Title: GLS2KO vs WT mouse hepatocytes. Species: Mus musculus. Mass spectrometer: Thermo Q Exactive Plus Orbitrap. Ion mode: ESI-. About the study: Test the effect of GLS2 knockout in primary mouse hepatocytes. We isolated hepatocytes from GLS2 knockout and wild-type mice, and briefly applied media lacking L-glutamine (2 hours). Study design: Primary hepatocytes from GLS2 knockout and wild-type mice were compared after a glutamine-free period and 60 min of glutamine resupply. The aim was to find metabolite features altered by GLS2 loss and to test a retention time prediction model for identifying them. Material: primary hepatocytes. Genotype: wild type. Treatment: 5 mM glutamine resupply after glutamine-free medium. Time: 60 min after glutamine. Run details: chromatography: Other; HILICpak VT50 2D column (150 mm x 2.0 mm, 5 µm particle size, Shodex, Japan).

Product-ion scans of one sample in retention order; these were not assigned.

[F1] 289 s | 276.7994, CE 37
Peak,M/Z,Height
1,126.9051,999
2,276.7994,843

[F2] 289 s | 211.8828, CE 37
Peak,M/Z,Height
1,126.9050,999
2,211.8829,72
3,84.8730,54
4,151.1068,54

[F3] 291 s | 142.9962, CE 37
Peak,M/Z,Height
1,75.0087,999
2,73.0160,105
3,111.9764,89
4,51.0533,85

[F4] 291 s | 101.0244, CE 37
Peak,M/Z,Height
1,84.9513,999

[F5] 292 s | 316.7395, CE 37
Peak,M/Z,Height
1,316.7398,999
2,112.9858,795
3,126.9050,151

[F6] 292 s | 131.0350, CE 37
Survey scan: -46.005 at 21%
Peak,M/Z,Height
1,84.7650,999
2,87.8487,996
3,103.2671,958
4,75.5376,899
5,96.7554,895
6,75.7353,880

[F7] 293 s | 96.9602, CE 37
Peak,M/Z,Height
1,96.9602,999
2,72.4137,61
3,74.5900,37
4,78.1141,26

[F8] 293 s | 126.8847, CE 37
Peak,M/Z,Height
1,126.9052,999
2,127.0499,6

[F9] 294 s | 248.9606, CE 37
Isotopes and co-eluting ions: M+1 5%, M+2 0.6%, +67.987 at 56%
Peak,M/Z,Height
1,98.9491,999
2,112.9857,539
3,126.9050,96

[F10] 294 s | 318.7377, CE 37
Peak,M/Z,Height
1,318.7378,999
2,126.9050,237
3,70.9883,47
4,101.0878,45

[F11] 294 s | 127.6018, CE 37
Peak,M/Z,Height
1,57.4482,999
2,68.4283,969
3,52.2556,804

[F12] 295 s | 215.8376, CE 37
Peak,M/Z,Height
1,215.8379,999
2,126.9050,423

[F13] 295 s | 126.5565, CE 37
Peak,M/Z,Height
1,126.9051,999
2,127.0487,8

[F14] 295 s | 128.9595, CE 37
Peak,M/Z,Height
1,72.6088,999
2,90.3037,700
3,65.7319,618
4,101.8634,570
5,102.4910,543

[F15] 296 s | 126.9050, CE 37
Peak,M/Z,Height
1,126.9052,999

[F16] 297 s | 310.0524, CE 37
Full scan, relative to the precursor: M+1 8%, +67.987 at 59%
Peak,M/Z,Height
1,102.0561,999
2,170.0442,647
3,174.0770,390
4,250.8570,184
5,255.1919,176
6,284.2833,168

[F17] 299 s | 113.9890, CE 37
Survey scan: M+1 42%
Peak,M/Z,Height
1,70.9277,999
2,97.3890,254
3,65.1998,176
4,89.0167,176
5,61.0298,174
6,98.4608,171

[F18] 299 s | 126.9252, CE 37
Peak,M/Z,Height
1,126.9052,999
2,127.0483,7

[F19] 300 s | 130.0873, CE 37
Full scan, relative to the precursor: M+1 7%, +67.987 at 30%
Peak,M/Z,Height
1,130.0873,999
2,72.4253,238
3,61.9882,143
4,65.3829,121

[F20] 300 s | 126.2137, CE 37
Peak,M/Z,Height
1,72.4112,999
2,96.9480,621
3,81.7788,595
4,86.3633,585
5,79.1423,562

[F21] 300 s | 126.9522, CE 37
Peak,M/Z,Height
1,126.9051,999
2,127.0483,8

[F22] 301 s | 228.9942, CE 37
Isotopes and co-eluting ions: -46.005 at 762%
Peak,M/Z,Height
1,72.1949,999
2,98.6635,450
3,58.7393,450
4,87.9367,436
5,72.7791,426
6,85.0291,410
7,138.0933,409
8,70.1240,385
9,60.3417,379
10,90.3963,378

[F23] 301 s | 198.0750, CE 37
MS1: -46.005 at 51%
Peak,M/Z,Height
1,130.0873,999
2,148.7833,54
3,60.2917,52
4,119.7362,51
5,106.1247,50

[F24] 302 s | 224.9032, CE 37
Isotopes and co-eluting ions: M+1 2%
Peak,M/Z,Height
1,126.9053,999

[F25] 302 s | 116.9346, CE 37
Peak,M/Z,Height
1,116.9347,999
2,73.0292,83

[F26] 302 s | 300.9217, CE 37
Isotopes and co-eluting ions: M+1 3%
Peak,M/Z,Height
1,126.9052,999
2,176.8366,58
3,76.4819,56
4,64.3871,56
5,70.0005,52

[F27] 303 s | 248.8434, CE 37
Peak,M/Z,Height
1,98.9491,999
2,112.9857,284
3,248.8432,142
4,126.9048,102

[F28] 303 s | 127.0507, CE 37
Peak,M/Z,Height
1,126.9052,999
2,127.0489,6

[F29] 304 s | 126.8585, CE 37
Peak,M/Z,Height
1,126.9052,999

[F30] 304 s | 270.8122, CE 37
Peak,M/Z,Height
1,126.9051,999
